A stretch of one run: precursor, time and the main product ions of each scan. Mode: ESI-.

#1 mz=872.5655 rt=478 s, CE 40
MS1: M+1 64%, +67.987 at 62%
| m/e | RA [%] |
| --- | --- |
| 97.0406 | 15.5 |
| 279.0592 | 17.3 |
| 300.9734 | 100.0 |
| 301.0159 | 53.4 |
| 595.7804 | 19.1 |
| 619.2598 | 18.4 |
| 709.7216 | 40.6 |

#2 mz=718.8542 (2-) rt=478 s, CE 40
| m/e | RA [%] |
| --- | --- |
| 116.8539 | 14.8 |
| 118.8317 | 17.4 |
| 132.5966 | 18.0 |
| 148.5656 | 14.9 |
| 159.3178 | 15.9 |
| 215.9060 | 56.9 |
| 215.9322 | 100.0 |
| 265.1483 | 67.6 |
| 300.9793 | 43.8 |
| 423.0269 | 16.8 |
| 426.3976 | 18.3 |
| 1029.0255 | 17.6 |

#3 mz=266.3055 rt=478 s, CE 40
| m/e | RA [%] |
| --- | --- |
| 96.9590 | 100.0 |
| 97.9581 | 6.0 |

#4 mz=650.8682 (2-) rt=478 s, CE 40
| m/e | RA [%] |
| --- | --- |
| 90.9087 | 12.7 |
| 96.9589 | 21.4 |
| 124.8773 | 15.4 |
| 126.6105 | 14.9 |
| 156.9180 | 14.0 |
| 174.9546 | 56.3 |
| 239.2783 | 16.6 |
| 257.5984 | 15.3 |
| 265.1480 | 73.2 |
| 301.0017 | 100.0 |
| 416.9679 | 17.4 |
| 537.3160 | 15.9 |
| 710.4877 | 34.8 |
| 710.6140 | 17.3 |

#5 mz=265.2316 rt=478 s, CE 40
| m/e | RA [%] |
| --- | --- |
| 96.9590 | 100.0 |
| 215.9157 | 2.6 |

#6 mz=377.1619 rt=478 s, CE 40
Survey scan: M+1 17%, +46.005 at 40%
| m/e | RA [%] |
| --- | --- |
| 96.0999 | 3.3 |
| 96.9589 | 46.9 |
| 97.1220 | 3.4 |
| 104.9526 | 20.8 |
| 110.9756 | 5.3 |
| 240.9346 | 7.2 |
| 240.9922 | 6.0 |
| 265.1482 | 100.0 |
| 290.9865 | 4.2 |
| 300.9735 | 12.9 |
| 301.0155 | 7.7 |
| 357.0018 | 4.5 |
| 377.1627 | 18.3 |

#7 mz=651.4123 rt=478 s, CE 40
| m/e | RA [%] |
| --- | --- |
| 96.9598 | 42.8 |
| 100.9033 | 20.4 |
| 142.0986 | 20.0 |
| 265.1527 | 66.5 |
| 300.9642 | 57.6 |
| 301.0085 | 100.0 |
| 307.1395 | 20.9 |

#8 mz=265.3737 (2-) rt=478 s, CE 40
| m/e | RA [%] |
| --- | --- |
| 96.9590 | 100.0 |

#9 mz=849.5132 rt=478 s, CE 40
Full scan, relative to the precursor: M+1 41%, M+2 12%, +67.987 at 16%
| m/e | RA [%] |
| --- | --- |
| 78.9578 | 48.5 |
| 96.9690 | 10.0 |
| 101.9196 | 11.1 |
| 152.9966 | 18.9 |
| 153.9670 | 11.9 |
| 186.2142 | 10.6 |
| 216.8503 | 100.0 |
| 241.0140 | 24.0 |
| 271.2313 | 41.2 |
| 279.2363 | 26.8 |
| 300.9768 | 23.6 |
| 301.0108 | 14.0 |

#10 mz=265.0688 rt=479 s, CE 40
| m/e | RA [%] |
| --- | --- |
| 96.9590 | 100.0 |

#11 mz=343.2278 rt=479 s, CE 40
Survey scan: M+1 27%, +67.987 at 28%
| m/e | RA [%] |
| --- | --- |
| 144.1478 | 12.3 |
| 189.1676 | 13.5 |
| 206.8996 | 18.6 |
| 233.1569 | 30.3 |
| 241.1996 | 13.9 |
| 252.9955 | 14.0 |
| 262.9958 | 22.3 |
| 281.2305 | 27.5 |
| 299.2402 | 21.0 |
| 300.9847 | 96.7 |
| 302.9915 | 46.1 |
| 322.9966 | 20.5 |
| 325.2217 | 25.9 |
| 343.2317 | 100.0 |

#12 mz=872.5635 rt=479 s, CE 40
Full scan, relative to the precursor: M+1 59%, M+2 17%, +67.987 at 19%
| m/e | RA [%] |
| --- | --- |
| 80.0119 | 9.0 |
| 112.9852 | 9.5 |
| 122.8572 | 8.1 |
| 215.1958 | 100.0 |
| 261.9839 | 7.8 |
| 301.0092 | 15.4 |
| 321.9304 | 7.6 |
| 359.0661 | 8.0 |

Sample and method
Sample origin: Triticum aestivum
Mass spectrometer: Thermo Q Exactive HF-X Orbitrap
Study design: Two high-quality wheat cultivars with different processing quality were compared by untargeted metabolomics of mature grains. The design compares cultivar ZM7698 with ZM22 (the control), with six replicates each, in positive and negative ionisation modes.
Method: negative polarity, C18
Material: grain
Strain: Zhoumai 22
Extract: 80% methanol
Sample: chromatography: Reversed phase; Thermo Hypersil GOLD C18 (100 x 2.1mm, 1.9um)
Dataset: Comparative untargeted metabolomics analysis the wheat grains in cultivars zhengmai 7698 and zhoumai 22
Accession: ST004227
